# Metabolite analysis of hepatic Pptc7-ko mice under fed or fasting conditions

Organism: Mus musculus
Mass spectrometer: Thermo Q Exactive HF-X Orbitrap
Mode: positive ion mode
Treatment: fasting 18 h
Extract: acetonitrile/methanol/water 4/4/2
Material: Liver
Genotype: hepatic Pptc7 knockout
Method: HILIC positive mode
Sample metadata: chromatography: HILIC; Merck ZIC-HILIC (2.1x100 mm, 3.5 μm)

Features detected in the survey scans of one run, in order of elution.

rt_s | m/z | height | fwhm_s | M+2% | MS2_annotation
446 | 758.5685 | 7.1e8 | 3 | 26 | C42H81NO8P+
446 | 780.5509 | 6.4e7 | 6 | - | C42H80NO8P [M+Na]+
446 | 744.5532 | 8.0e6 | 3 | - | C41H78NO8P [M+H]+
446 | 796.5237 | 8.0e6 | 4 | 29 | C42H80KNO8P+
447 | 732.5528 | 1.5e7 | 3 | - |
447 | 730.5372 | 8.8e6 | 3 | - |
448 | 734.5680 | 1.9e7 | 3 | 10 |
448 | 181.0281 | 2.3e7 | 36 | - |
448 | 199.9988 | 1.3e7 | 13 | - |
448 | 165.0507 | 1.1e7 | 36 | 14 |
448 | 422.3250 | 6.8e6 | 6 | - | C25H44NO4+
448 | 836.5421 | 3.8e6 | 7 | 24 | C46H78NO10P [M+H]+
449 | 199.0009 | 6.9e6 | 11 | - |
449 | 222.0046 | 5.6e6 | 21 | - |
449 | 222.0546 | 5.5e6 | 36 | - |
449 | 394.2942 | 5.2e6 | 6 | - | C23H40NO4+
450 | 400.3415 | 3.0e7 | 6 | 3 | C23H46NO4+
450 | 398.3259 | 2.4e7 | 6 | - | C23H44NO4 [M]+
451 | 396.3102 | 1.0e7 | 7 | - | C23H42NO4+
451 | 721.5057 | 9.4e6 | 23 | 12 |
451 | 245.1856 | 8.9e6 | 5 | - |
452 | 146.0186 | 5.1e6 | 21 | - |
453 | 370.2946 | 1.9e7 | 9 | - |
454 | 372.3102 | 1.6e7 | 10 | 3 |
455 | 368.2789 | 6.9e6 | 11 | - | CAR 14:2, C21H37NO4 [M+H]+
459 | 344.2788 | 8.4e6 | 7 | 3 |
461 | 149.0183 | 1.7e7 | 8 | 1 |
461 | 86.0969 | 4.8e6 | 17 | - |
462 | 509.4306 | 5.9e6 | 5 | 6 | Bis(1,2,2,6,6-pentamethyl-4-piperidyl) sebacate, C30H56N2O4 [M+H]+
462 | 255.2188 | 5.2e6 | 5 | - |
463 | 158.1537 | 2.0e7 | 4 | - |
464 | 186.9951 | 5.9e6 | 20 | - |
465 | 426.3570 | 1.4e8 | 3 | 2 | C25H48NO4+
465 | 448.3402 | 1.4e7 | 5 | - | C27H46NO4+
465 | 428.3731 | 4.1e6 | 3 | - |
466 | 424.3413 | 1.7e8 | 3 | - | C25H46NO4+
466 | 176.1278 | 2.9e7 | 4 | 1 | C8H18NO3+
466 | 446.3243 | 1.3e7 | 5 | - |
467 | 422.3250 | 1.8e7 | 4 | - | C25H44NO4+
467 | 420.3085 | 8.2e6 | 3 | - |
468 | 400.3414 | 1.8e8 | 3 | 4 | C23H46NO4+
468 | 398.3259 | 1.2e8 | 3 | - | C23H44NO4+
468 | 394.2946 | 2.6e7 | 3 | - | C23H40NO4+
468 | 86.0969 | 5.0e6 | 22 | - |
468 | 396.3103 | 8.3e7 | 3 | - | CAR 16:2, C23H41NO4 [M+H]+
468 | 813.6828 | 6.3e6 | 3 | 19 | C47H94N2O6P+
468 | 316.2476 | 3.9e6 | 6 | - |
469 | 135.0027 | 1.4e7 | 7 | - |
469 | 386.3257 | 9.8e6 | 3 | - | CAR 15:0, C22H43NO4 [M+H]+
469 | 382.2944 | 4.4e6 | 3 | - | CAR 15:2, C22H39NO4 [M+H]+
470 | 370.2947 | 1.5e8 | 3 | - |
470 | 392.2779 | 1.3e7 | 3 | - |
470 | 164.0560 | 5.6e7 | 5 | 11 |
470 | 482.3236 | 4.4e6 | 3 | - |
470 | 694.4209 | 4.2e6 | 5 | - |
470 | 716.4340 | 3.9e6 | 5 | - |
471 | 372.3103 | 1.5e8 | 3 | 3 |
471 | 368.2791 | 5.8e7 | 3 | - | CAR 14:2, C21H37NO4 [M+H]+
471 | 544.3386 | 4.5e6 | 6 | - |
473 | 524.3705 | 1.6e7 | 5 | 6 | LPC 18:0, C26H54NO7P [M+H]+
473 | 703.5737 | 1.4e7 | 3 | 10 |
473 | 522.3552 | 6.1e6 | 6 | - |
473 | 454.2920 | 5.5e6 | 3 | - | LPE 16:0, C21H44NO7P [M+H]+
473 | 546.3525 | 4.5e6 | 5 | 4 |
474 | 366.2623 | 6.2e6 | 4 | - |
474 | 344.2789 | 4.9e7 | 3 | 3 |
474 | 205.1544 | 1.8e7 | 4 | - | C9H21N2O3+
474 | 520.3395 | 1.3e7 | 4 | - | LPC 18:2, C26H50NO7P [M+H]+
475 | 496.3390 | 5.3e7 | 5 | 5 | LPC 16:0, C24H50NO7P [M+H]+
475 | 342.2633 | 1.7e7 | 4 | - | CAR 12:1, C19H35NO4 [M+H]+
475 | 518.3211 | 1.3e7 | 5 | - | LPC 16:0, C24H50NO7P [M+Na]+
475 | 83.0608 | 4.6e6 | 46 | - |
475 | 116.0707 | 3.7e6 | 4 | - | C5H10NO2+
477 | 146.0186 | 5.4e6 | 11 | - |
477 | 150.0945 | 4.3e7 | 5 | 5 | C6H16NOS+
477 | 104.9926 | 1.0e7 | 11 | - |
477 | 186.9951 | 6.1e6 | 10 | - |
478 | 544.3388 | 5.4e6 | 4 | - |
479 | 522.3550 | 4.3e6 | 4 | - |
480 | 316.2476 | 6.4e7 | 3 | 2 | CAR 10:0, C17H33NO4 [M+H]+
480 | 314.2319 | 2.5e7 | 3 | - |
480 | 116.1071 | 4.8e6 | 6 | - | C6H14NO+
481 | 520.3392 | 1.3e7 | 3 | - | LPC 18:2, C26H50NO7P [M+H]+
482 | 319.1357 | 6.5e6 | 5 | 2 |
483 | 442.3520 | 1.9e7 | 3 | - | CAR 18:1;O, C25H47NO5 [M+H]+
483 | 568.3389 | 5.3e6 | 3 | 6 | LPC 22:6, C30H50NO7P [M+H]+
484 | 144.9819 | 4.8e6 | 5 | 43 |
485 | 544.3389 | 7.7e6 | 4 | - | LPC 20:4, C28H50NO7P [M+H]+
485 | 440.3362 | 1.4e7 | 4 | - | CAR 18:2;O, C25H45NO5 [M+H]+
486 | 524.3703 | 4.4e7 | 3 | 6 | LPC 18:0, C26H54NO7P [M+H]+
486 | 424.3412 | 3.9e6 | 10 | - | C25H46NO4+
486 | 414.3206 | 6.3e7 | 2 | - | CAR 16:1;O, C23H43NO5 [M+H]+
486 | 416.3363 | 4.5e7 | 2 | 4 |
486 | 522.3550 | 1.7e7 | 3 | - | LPC 18:1, C26H52NO7P [M+H]+
486 | 142.1225 | 4.4e6 | 12 | - | C8H16NO+
486 | 546.3523 | 3.9e6 | 3 | - |
487 | 288.2163 | 1.3e8 | 3 | 2 |
487 | 412.3049 | 2.7e7 | 3 | - | CAR 16:2;O, C23H41NO5 [M+H]+
487 | 721.5055 | 6.5e6 | 4 | 13 |
487 | 663.4525 | 4.9e6 | 67 | 12 |
